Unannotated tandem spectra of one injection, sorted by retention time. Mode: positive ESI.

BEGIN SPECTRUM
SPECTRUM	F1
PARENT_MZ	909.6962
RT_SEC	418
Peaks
(89.068,11)
(244.174,15)
(286.187,90)
(287.190,27)
(288.203,100)
(289.200,12)
(393.297,20)
(537.398,88)
(538.407,31)
(539.414,8)
(562.868,7)
(577.355,10)
(578.339,6)
(891.327,8)
END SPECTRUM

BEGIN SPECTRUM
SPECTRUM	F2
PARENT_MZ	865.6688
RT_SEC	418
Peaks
(173.122,31)
(200.126,35)
(202.116,51)
(202.178,82)
(204.122,40)
(244.172,100)
(245.112,52)
(245.182,45)
(433.234,38)
(495.272,43)
(532.859,51)
(554.882,58)
(701.842,63)
(713.764,37)
END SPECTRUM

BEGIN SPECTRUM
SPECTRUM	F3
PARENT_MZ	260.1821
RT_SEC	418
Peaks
(146.063,31)
(147.072,43)
(159.077,39)
(160.076,43)
(162.058,19)
(174.054,14)
(175.068,100)
(176.070,20)
(177.078,14)
(186.058,13)
(187.098,21)
(188.072,18)
(200.081,26)
(258.257,14)
END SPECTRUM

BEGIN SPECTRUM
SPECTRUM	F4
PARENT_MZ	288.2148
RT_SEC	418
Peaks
(146.057,10)
(147.081,10)
(159.077,26)
(174.063,12)
(175.069,34)
(176.062,16)
(183.066,11)
(186.059,52)
(187.072,12)
(188.075,50)
(189.082,15)
(201.084,17)
(202.087,18)
(286.185,100)
END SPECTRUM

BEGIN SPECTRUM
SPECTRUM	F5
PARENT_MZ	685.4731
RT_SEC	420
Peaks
(173.083,7)
(297.274,6)
(298.219,7)
(320.174,8)
(498.274,7)
(551.264,6)
(643.291,100)
(644.299,45)
(645.289,7)
(662.319,6)
(666.459,6)
(668.633,6)
(669.218,8)
(675.292,9)
END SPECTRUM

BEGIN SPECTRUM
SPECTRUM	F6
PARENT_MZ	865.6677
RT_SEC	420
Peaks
(152.119,100)
(203.093,60)
(205.096,54)
(221.142,58)
(265.964,58)
(354.226,52)
(399.255,58)
(533.371,58)
(537.379,64)
(551.444,48)
(698.396,56)
(774.359,58)
(804.156,66)
(850.372,56)
END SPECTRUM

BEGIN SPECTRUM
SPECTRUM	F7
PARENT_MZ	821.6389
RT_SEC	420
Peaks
(161.112,100)
(287.173,60)
(297.307,74)
(305.173,57)
(305.719,93)
(307.214,60)
(310.182,67)
(403.239,62)
(488.329,86)
(488.840,64)
(489.360,81)
(703.729,69)
(754.480,90)
(801.581,64)
END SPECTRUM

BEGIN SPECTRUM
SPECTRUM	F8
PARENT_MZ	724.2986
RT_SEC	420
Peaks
(284.285,3)
(359.058,3)
(415.107,3)
(435.116,5)
(572.111,3)
(667.199,6)
(669.194,8)
(683.239,49)
(684.237,23)
(685.240,18)
(685.436,100)
(686.246,6)
(686.440,29)
(687.430,4)
END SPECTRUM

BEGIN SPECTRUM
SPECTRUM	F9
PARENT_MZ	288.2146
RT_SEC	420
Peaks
(105.035,12)
(144.083,9)
(146.067,15)
(156.075,9)
(162.048,11)
(174.056,15)
(175.068,86)
(176.069,11)
(186.062,64)
(203.084,10)
(214.084,12)
(215.096,9)
(227.177,10)
(286.184,100)
END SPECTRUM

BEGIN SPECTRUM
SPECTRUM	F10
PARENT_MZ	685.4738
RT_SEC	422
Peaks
(133.077,68)
(171.114,62)
(195.151,79)
(283.268,100)
(297.274,62)
(314.225,76)
(323.101,74)
(496.270,68)
(553.357,82)
(569.340,82)
(643.278,62)
(644.294,68)
(683.234,62)
(683.442,62)
END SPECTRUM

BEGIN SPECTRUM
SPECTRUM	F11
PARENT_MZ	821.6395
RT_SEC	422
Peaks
(157.144,100)
(161.112,83)
(233.923,72)
(249.068,83)
(286.180,94)
(291.292,86)
(304.197,67)
(309.161,72)
(311.204,94)
(361.340,78)
(414.270,81)
(488.350,72)
(488.843,75)
(688.492,78)
END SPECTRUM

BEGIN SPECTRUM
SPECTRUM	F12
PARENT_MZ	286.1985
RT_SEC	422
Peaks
(146.068,10)
(147.078,9)
(159.073,14)
(162.073,9)
(174.053,14)
(175.069,47)
(176.073,17)
(183.071,13)
(186.060,100)
(187.067,9)
(188.075,21)
(199.097,10)
(211.091,9)
(220.171,9)
END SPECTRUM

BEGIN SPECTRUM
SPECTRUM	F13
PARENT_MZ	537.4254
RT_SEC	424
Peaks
(200.103,28)
(204.102,26)
(254.184,37)
(257.978,29)
(286.184,34)
(344.172,43)
(369.209,100)
(408.942,46)
(458.765,22)
(509.046,28)
(509.693,23)
(535.417,33)
END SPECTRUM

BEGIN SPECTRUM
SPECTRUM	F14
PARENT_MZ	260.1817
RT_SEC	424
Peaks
(146.064,47)
(147.067,23)
(158.064,12)
(159.063,22)
(160.077,12)
(172.080,11)
(175.067,100)
(176.068,33)
(187.089,13)
(188.077,29)
(189.090,13)
(190.081,12)
(200.106,11)
(258.155,27)
END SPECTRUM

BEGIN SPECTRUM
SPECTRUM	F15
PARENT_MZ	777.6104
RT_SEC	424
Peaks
(73.031,13)
(171.122,13)
(204.011,10)
(260.168,100)
(261.167,29)
(264.158,11)
(265.133,16)
(286.185,10)
(336.950,12)
(441.321,13)
(448.528,13)
(504.225,10)
(537.401,25)
(670.480,19)
END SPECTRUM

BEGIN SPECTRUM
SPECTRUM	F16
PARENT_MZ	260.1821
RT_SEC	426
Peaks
(130.064,15)
(146.063,22)
(147.076,51)
(157.056,7)
(158.064,14)
(159.069,58)
(162.060,22)
(174.061,8)
(175.066,100)
(176.069,25)
(186.047,12)
(188.074,62)
(200.087,10)
(258.154,15)
END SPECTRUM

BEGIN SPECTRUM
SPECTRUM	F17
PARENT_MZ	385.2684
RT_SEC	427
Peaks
(102.015,9)
(103.012,4)
(118.977,4)
(127.008,2)
(160.997,37)
(179.972,2)
(184.896,2)
(231.094,2)
(233.124,2)
(273.125,100)
(274.126,9)
(275.123,6)
(346.707,2)
(364.849,2)
END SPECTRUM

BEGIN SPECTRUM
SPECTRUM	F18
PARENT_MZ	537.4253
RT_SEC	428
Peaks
(158.971,52)
(258.142,80)
(281.304,80)
(286.177,100)
(323.375,64)
(332.239,70)
(333.122,48)
(365.118,59)
(369.209,86)
(370.214,59)
(497.297,57)
(529.732,66)
(531.332,61)
(535.406,93)
END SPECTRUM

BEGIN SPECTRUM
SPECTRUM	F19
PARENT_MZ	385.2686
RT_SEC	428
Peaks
(102.015,11)
(103.015,2)
(118.978,2)
(119.982,2)
(122.064,2)
(160.999,39)
(161.999,6)
(162.997,4)
(207.210,2)
(273.124,100)
(274.127,8)
(275.118,10)
(309.901,1)
(315.152,1)
END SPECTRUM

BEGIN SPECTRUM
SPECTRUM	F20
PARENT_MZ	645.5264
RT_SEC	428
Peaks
(90.978,81)
(259.167,51)
(260.164,63)
(274.187,44)
(302.173,60)
(313.220,65)
(385.316,56)
(562.364,100)
END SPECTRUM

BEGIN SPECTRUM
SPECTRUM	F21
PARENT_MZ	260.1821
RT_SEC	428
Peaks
(143.075,7)
(146.065,20)
(147.072,33)
(159.071,30)
(163.064,10)
(172.082,7)
(174.069,6)
(175.068,100)
(176.074,15)
(177.068,7)
(186.059,41)
(188.076,24)
(189.082,16)
(258.159,12)
END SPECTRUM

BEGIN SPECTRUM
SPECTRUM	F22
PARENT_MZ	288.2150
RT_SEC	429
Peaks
(131.077,6)
(146.058,8)
(147.067,7)
(159.069,23)
(172.075,8)
(175.067,43)
(176.070,9)
(186.058,78)
(187.071,9)
(188.075,14)
(189.077,13)
(200.075,6)
(202.092,17)
(286.185,100)
END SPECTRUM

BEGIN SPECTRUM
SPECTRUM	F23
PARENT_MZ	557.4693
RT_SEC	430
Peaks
(93.075,41)
(228.147,42)
(233.162,47)
(244.211,70)
(256.137,42)
(261.150,53)
(273.163,51)
(278.115,63)
(302.162,56)
(305.327,46)
(310.236,56)
(554.371,100)
(555.342,51)
(555.489,86)
END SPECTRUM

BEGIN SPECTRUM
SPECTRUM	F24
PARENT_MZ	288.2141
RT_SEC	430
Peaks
(146.061,19)
(147.068,17)
(159.068,28)
(160.073,11)
(174.051,7)
(175.063,93)
(184.073,6)
(186.056,60)
(187.058,11)
(188.073,42)
(190.080,8)
(200.075,7)
(202.085,10)
(286.181,100)
END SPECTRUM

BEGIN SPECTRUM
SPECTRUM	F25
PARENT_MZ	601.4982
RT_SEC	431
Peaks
(163.104,55)
(188.073,50)
(206.173,44)
(259.905,66)
(260.173,69)
(261.169,42)
(262.150,65)
(273.099,47)
(288.204,58)
(316.238,42)
(324.280,45)
(412.259,53)
(487.276,44)
(598.432,100)
END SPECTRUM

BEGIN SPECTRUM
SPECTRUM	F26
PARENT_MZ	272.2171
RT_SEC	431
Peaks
(159.067,34)
(160.077,15)
(161.075,10)
(162.063,11)
(170.055,9)
(172.076,53)
(175.064,23)
(184.075,55)
(185.086,88)
(186.090,18)
(192.072,11)
(245.108,10)
(270.186,100)
(270.271,12)
END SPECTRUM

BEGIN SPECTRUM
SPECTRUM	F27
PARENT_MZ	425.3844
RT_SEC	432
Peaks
(172.114,28)
(212.063,27)
(291.061,25)
(337.205,20)
(351.254,24)
(385.239,25)
(393.262,18)
(401.228,20)
(407.303,20)
(422.271,21)
(423.325,100)
END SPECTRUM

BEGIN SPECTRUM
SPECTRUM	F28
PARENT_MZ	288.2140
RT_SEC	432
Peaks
(146.063,22)
(147.072,28)
(159.071,20)
(172.076,10)
(175.064,57)
(176.070,16)
(184.073,12)
(186.056,65)
(187.060,36)
(188.073,28)
(198.098,16)
(200.086,10)
(214.094,12)
(286.183,100)
END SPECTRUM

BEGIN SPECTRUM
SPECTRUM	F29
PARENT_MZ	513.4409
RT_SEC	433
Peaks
(81.067,56)
(137.136,40)
(172.123,84)
(175.062,44)
(199.060,54)
(260.160,100)
(276.158,66)
(288.208,38)
(315.252,38)
(399.417,54)
(415.358,56)
(482.447,46)
(510.500,40)
END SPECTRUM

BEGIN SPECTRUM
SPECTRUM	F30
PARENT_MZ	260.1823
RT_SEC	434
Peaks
(117.060,6)
(119.083,6)
(144.045,13)
(146.065,15)
(147.069,15)
(159.071,11)
(162.059,10)
(175.067,100)
(176.070,34)
(186.090,25)
(187.061,11)
(188.071,17)
(189.079,8)
(258.152,15)
END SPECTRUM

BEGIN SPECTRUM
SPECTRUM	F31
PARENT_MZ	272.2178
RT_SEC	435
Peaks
(115.055,12)
(159.073,100)
(160.073,15)
(169.093,10)
(172.081,10)
(173.935,10)
(175.069,28)
(184.080,77)
(185.088,47)
(186.082,12)
(187.053,12)
(188.074,8)
(198.091,12)
(270.186,91)
END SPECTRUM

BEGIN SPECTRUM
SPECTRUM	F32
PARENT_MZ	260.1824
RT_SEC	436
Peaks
(146.066,13)
(147.071,6)
(159.070,15)
(161.078,7)
(172.078,5)
(175.066,100)
(176.065,15)
(177.077,6)
(186.080,7)
(187.124,6)
(188.078,26)
(204.066,9)
(214.121,6)
(258.158,8)
END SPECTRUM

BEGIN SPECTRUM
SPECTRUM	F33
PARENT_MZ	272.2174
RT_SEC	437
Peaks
(77.039,13)
(144.083,16)
(159.074,48)
(160.072,21)
(168.084,30)
(172.080,56)
(175.068,10)
(184.079,61)
(185.091,10)
(186.083,13)
(198.097,12)
(213.152,11)
(255.140,10)
(270.189,100)
END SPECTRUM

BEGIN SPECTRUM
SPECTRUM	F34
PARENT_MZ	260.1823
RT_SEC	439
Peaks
(146.063,36)
(147.069,12)
(158.062,8)
(159.071,18)
(162.064,5)
(172.086,9)
(175.066,100)
(176.073,23)
(186.090,10)
(187.069,11)
(188.080,19)
(189.081,21)
(200.077,6)
(202.095,7)
END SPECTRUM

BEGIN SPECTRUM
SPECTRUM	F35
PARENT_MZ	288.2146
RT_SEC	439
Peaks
(133.055,14)
(147.070,9)
(159.072,25)
(172.077,19)
(174.058,11)
(175.066,72)
(176.067,11)
(186.061,66)
(187.058,9)
(188.072,32)
(189.076,9)
(200.079,11)
(202.083,27)
(286.185,100)
END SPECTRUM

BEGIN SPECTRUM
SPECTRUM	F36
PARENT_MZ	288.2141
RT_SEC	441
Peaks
(118.076,10)
(120.080,8)
(130.072,10)
(146.060,17)
(147.072,9)
(158.064,16)
(159.075,17)
(175.064,69)
(176.071,15)
(186.060,50)
(187.058,9)
(188.068,16)
(216.100,10)
(286.183,100)
END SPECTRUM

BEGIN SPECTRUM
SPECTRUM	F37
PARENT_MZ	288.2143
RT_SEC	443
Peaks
(105.041,8)
(130.072,14)
(142.062,11)
(146.064,12)
(147.070,9)
(162.048,8)
(172.086,8)
(175.067,41)
(186.058,55)
(187.068,12)
(188.073,16)
(214.140,9)
(226.131,10)
(286.184,100)
END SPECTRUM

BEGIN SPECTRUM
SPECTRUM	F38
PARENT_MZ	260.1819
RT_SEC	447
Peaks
(129.063,16)
(146.061,28)
(147.076,39)
(148.073,13)
(158.064,17)
(159.067,12)
(174.061,10)
(175.063,100)
(176.070,27)
(188.069,15)
(200.078,16)
(243.107,11)
END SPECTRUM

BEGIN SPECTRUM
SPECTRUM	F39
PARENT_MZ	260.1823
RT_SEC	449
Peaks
(146.066,36)
(147.069,43)
(159.075,33)
(161.060,12)
(172.074,14)
(175.067,100)
(176.069,12)
(186.087,31)
(188.069,47)
(189.090,12)
(202.104,14)
(203.093,15)
(258.149,16)
END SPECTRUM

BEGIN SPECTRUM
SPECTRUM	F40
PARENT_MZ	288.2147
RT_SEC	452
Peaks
(146.068,17)
(147.071,10)
(159.075,40)
(162.056,12)
(169.085,9)
(175.065,100)
(176.071,18)
(186.057,48)
(187.067,11)
(188.074,25)
(189.081,11)
(210.129,8)
(214.093,11)
(286.185,58)
END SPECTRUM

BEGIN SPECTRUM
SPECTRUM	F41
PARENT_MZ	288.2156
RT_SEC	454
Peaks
(146.055,11)
(159.069,25)
(162.063,22)
(174.060,25)
(175.064,49)
(185.086,10)
(186.058,67)
(188.074,15)
(200.077,11)
(201.078,19)
(202.084,12)
(270.178,11)
(272.762,12)
(286.181,100)
END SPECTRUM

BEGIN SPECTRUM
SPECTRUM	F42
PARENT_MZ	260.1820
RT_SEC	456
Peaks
(127.057,9)
(146.064,25)
(147.066,52)
(148.064,9)
(159.069,12)
(161.049,13)
(162.054,9)
(174.049,11)
(175.063,100)
(176.070,22)
(186.083,10)
(188.068,35)
(216.129,10)
(258.153,11)
END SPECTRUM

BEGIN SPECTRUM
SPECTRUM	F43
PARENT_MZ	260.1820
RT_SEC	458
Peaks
(130.069,10)
(146.060,21)
(147.074,24)
(148.072,8)
(159.067,14)
(161.047,11)
(172.109,11)
(174.051,10)
(175.065,100)
(176.067,18)
(187.065,10)
(188.078,24)
(200.104,11)
(257.301,9)
END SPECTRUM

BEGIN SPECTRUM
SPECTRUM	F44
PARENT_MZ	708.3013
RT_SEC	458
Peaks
(299.030,9)
(301.020,8)
(333.065,7)
(415.105,7)
(417.090,8)
(433.118,17)
(463.065,7)
(651.204,8)
(667.236,100)
(668.235,36)
(669.231,23)
(670.237,12)
(671.214,12)
(685.253,7)
END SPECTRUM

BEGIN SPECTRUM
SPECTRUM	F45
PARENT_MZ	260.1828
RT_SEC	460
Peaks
(130.086,15)
(146.065,15)
(147.070,15)
(158.056,10)
(159.072,37)
(173.078,13)
(174.066,15)
(175.067,100)
(186.070,19)
(187.059,23)
(188.076,38)
(190.107,11)
(204.101,13)
(258.169,13)
END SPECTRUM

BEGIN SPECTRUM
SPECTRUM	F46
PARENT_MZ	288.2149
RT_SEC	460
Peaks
(89.043,16)
(131.069,17)
(133.055,16)
(147.074,30)
(159.067,50)
(160.074,14)
(174.090,16)
(175.065,45)
(186.058,66)
(188.073,28)
(189.071,13)
(202.088,27)
(213.114,18)
(286.181,100)
END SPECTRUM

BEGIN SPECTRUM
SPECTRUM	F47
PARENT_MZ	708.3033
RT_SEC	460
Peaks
(279.116,12)
(298.218,8)
(299.022,8)
(300.037,8)
(361.060,8)
(383.086,8)
(651.214,10)
(667.241,100)
(667.754,8)
(668.239,25)
(669.240,27)
(670.255,12)
(671.219,15)
(677.461,8)
END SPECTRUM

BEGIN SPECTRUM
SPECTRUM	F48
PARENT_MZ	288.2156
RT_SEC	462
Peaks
(146.064,22)
(147.070,17)
(158.067,24)
(159.063,21)
(160.069,15)
(175.071,85)
(176.066,28)
(186.060,77)
(187.060,32)
(188.075,58)
(189.081,15)
(203.095,19)
(284.156,16)
(286.187,100)
END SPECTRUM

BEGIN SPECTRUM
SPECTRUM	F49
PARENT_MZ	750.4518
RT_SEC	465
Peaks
(189.177,6)
(226.946,5)
(269.101,6)
(351.088,9)
(600.523,7)
(615.502,5)
(617.544,7)
(667.230,5)
(693.342,6)
(695.353,9)
(709.381,100)
(710.385,34)
(711.375,30)
(712.378,15)
END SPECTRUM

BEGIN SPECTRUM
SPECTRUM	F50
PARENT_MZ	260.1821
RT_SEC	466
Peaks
(146.065,24)
(147.084,14)
(148.072,10)
(158.063,10)
(159.066,12)
(162.058,9)
(172.077,12)
(175.065,100)
(176.066,11)
(182.055,16)
(186.061,12)
(187.095,10)
(188.071,15)
(258.156,19)
END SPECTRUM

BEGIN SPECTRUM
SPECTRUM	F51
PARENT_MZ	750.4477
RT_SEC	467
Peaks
(103.958,8)
(346.112,6)
(388.209,6)
(405.183,7)
(521.238,8)
(570.598,9)
(575.679,8)
(693.351,14)
(695.331,6)
(709.378,100)
(710.372,34)
(711.374,53)
(712.361,14)
(713.377,7)
END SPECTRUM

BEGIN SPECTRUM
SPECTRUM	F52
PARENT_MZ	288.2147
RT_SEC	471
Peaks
(142.070,27)
(146.056,35)
(159.071,56)
(174.061,45)
(175.069,44)
(183.072,27)
(184.074,29)
(185.087,27)
(186.064,37)
(187.062,24)
(189.081,28)
(198.094,29)
(270.190,22)
(286.185,100)
END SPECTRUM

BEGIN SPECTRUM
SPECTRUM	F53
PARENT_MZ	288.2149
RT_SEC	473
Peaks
(133.048,20)
(146.055,16)
(147.075,16)
(159.068,21)
(173.088,23)
(175.062,70)
(186.058,74)
(187.060,42)
(188.070,26)
(189.084,18)
(200.092,24)
(215.093,17)
(270.192,15)
(286.185,100)
END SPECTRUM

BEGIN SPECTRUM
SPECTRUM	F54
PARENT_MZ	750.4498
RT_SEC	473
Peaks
(203.130,7)
(226.952,8)
(257.928,6)
(317.057,6)
(409.266,7)
(597.251,8)
(617.532,7)
(693.345,12)
(694.369,9)
(709.385,100)
(710.073,10)
(710.411,17)
(711.390,42)
(712.387,8)
END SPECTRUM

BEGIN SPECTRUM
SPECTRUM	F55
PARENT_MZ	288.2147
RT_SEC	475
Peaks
(130.065,11)
(147.069,23)
(159.073,9)
(162.064,17)
(175.066,41)
(176.069,22)
(182.074,10)
(186.061,78)
(187.057,9)
(188.077,9)
(192.135,10)
(210.138,8)
(254.164,11)
(286.189,100)
END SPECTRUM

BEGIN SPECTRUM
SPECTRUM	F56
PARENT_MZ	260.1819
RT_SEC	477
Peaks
(119.089,13)
(146.063,16)
(147.066,12)
(148.073,14)
(159.064,27)
(160.082,16)
(172.081,27)
(173.070,13)
(175.064,100)
(176.069,14)
(186.055,16)
(188.073,10)
(189.159,10)
(258.160,14)
END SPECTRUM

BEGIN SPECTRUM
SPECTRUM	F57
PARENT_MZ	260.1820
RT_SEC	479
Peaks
(105.060,20)
(118.069,23)
(146.061,23)
(147.074,41)
(159.067,29)
(175.064,100)
(186.087,28)
(187.061,16)
(188.080,27)
(189.078,40)
(190.089,15)
(200.105,28)
(201.080,16)
(245.129,20)
END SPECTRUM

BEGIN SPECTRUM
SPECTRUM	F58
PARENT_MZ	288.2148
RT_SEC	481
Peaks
(146.064,15)
(147.075,24)
(158.095,15)
(159.071,30)
(162.056,19)
(172.082,30)
(174.061,15)
(175.067,84)
(176.069,50)
(186.060,100)
(188.070,33)
(199.097,37)
(200.115,26)
(286.184,88)
END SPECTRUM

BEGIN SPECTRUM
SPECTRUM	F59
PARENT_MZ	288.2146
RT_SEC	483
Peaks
(131.070,22)
(146.067,30)
(159.069,61)
(160.066,15)
(174.061,34)
(175.067,51)
(186.055,81)
(186.164,18)
(188.075,76)
(189.081,24)
(201.081,31)
(202.076,16)
(268.172,16)
(286.184,100)
END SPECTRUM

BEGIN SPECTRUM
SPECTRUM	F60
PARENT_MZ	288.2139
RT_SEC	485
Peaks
(130.035,18)
(146.063,27)
(158.064,42)
(160.076,25)
(174.061,33)
(175.067,77)
(176.071,31)
(186.057,60)
(187.061,23)
(188.080,29)
(202.083,17)
(228.032,19)
(286.183,100)
(286.288,22)
END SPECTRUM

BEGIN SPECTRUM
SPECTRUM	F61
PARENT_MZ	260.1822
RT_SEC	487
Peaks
(104.057,13)
(133.055,17)
(147.074,55)
(159.071,12)
(162.062,17)
(167.085,17)
(175.067,100)
(176.070,18)
(186.090,29)
(188.073,12)
(200.069,14)
(215.101,12)
(246.128,12)
(258.164,12)
END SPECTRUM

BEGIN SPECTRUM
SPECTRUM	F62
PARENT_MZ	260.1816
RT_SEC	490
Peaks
(132.049,19)
(146.068,10)
(147.071,14)
(159.077,19)
(175.064,100)
(176.073,27)
(186.094,30)
(188.068,16)
(189.080,15)
(190.089,17)
(200.105,15)
(231.113,12)
(258.182,17)
END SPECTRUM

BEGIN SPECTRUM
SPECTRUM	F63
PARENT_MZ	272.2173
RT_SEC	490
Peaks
(78.049,26)
(156.074,29)
(159.071,54)
(160.067,67)
(168.083,24)
(172.069,64)
(184.083,60)
(185.086,41)
(186.083,29)
(194.802,24)
(216.111,25)
(270.184,100)
(270.289,29)
END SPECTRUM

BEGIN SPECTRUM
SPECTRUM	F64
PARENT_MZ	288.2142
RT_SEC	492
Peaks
(130.071,16)
(147.077,25)
(149.924,16)
(158.055,11)
(159.066,10)
(162.062,15)
(172.081,18)
(175.064,41)
(186.056,62)
(188.073,27)
(198.099,13)
(201.079,11)
(267.065,12)
(286.179,100)
END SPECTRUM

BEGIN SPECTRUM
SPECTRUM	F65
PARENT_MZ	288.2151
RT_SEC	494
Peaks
(146.060,11)
(148.111,15)
(172.081,13)
(173.086,13)
(175.065,100)
(176.083,12)
(183.097,13)
(186.056,47)
(188.072,67)
(189.079,12)
(201.079,26)
(202.084,21)
(226.120,18)
(286.182,85)
END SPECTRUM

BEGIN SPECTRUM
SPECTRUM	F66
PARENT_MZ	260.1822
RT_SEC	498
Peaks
(146.058,15)
(147.073,23)
(158.066,12)
(159.070,28)
(172.091,24)
(173.079,15)
(174.062,14)
(175.067,100)
(176.069,12)
(188.072,25)
(189.082,14)
(213.088,15)
(214.094,11)
(243.159,15)
END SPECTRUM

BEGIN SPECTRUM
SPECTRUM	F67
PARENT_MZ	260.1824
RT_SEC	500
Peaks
(146.064,12)
(147.067,22)
(159.072,17)
(172.082,10)
(175.063,100)
(176.068,15)
(186.095,9)
(189.085,12)
(258.169,8)
END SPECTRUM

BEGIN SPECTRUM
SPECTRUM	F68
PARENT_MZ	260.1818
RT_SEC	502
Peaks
(118.062,13)
(119.912,18)
(146.067,20)
(148.097,18)
(158.072,16)
(159.074,40)
(175.067,100)
(176.069,24)
(186.051,21)
(188.054,19)
(189.080,58)
(231.162,18)
(233.114,16)
END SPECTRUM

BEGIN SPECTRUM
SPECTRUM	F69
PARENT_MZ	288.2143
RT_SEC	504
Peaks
(146.056,11)
(147.075,15)
(159.076,28)
(160.074,24)
(161.052,10)
(162.065,21)
(174.056,13)
(175.068,47)
(176.072,24)
(186.060,47)
(187.062,10)
(188.080,24)
(202.086,23)
(286.187,100)
END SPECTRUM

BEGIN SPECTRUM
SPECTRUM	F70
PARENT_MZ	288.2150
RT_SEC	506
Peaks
(83.066,15)
(146.060,26)
(159.070,35)
(162.061,19)
(172.087,17)
(173.104,14)
(174.062,12)
(175.067,93)
(186.059,44)
(188.078,23)
(198.098,18)
(201.083,20)
(202.112,15)
(286.185,100)
END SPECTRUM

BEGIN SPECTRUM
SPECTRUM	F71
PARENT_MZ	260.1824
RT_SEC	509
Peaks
(92.064,19)
(104.051,16)
(130.068,23)
(146.072,21)
(147.067,31)
(160.077,32)
(162.056,24)
(163.064,15)
(173.087,14)
(175.068,100)
(176.077,27)
(186.061,15)
(202.091,19)
(258.162,19)
END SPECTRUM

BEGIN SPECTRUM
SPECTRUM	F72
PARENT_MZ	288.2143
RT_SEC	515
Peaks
(147.067,20)
(158.064,21)
(159.069,39)
(162.081,18)
(164.059,21)
(169.085,24)
(175.066,87)
(176.077,18)
(186.068,29)
(190.088,18)
(198.089,19)
(200.070,24)
(202.087,53)
(286.182,100)
END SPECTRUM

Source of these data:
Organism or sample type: Pseudomonas aeruginosa
Mass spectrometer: microTOF LC
Strain: PA14
Extract: ethyl acetate/methanol
Genotype: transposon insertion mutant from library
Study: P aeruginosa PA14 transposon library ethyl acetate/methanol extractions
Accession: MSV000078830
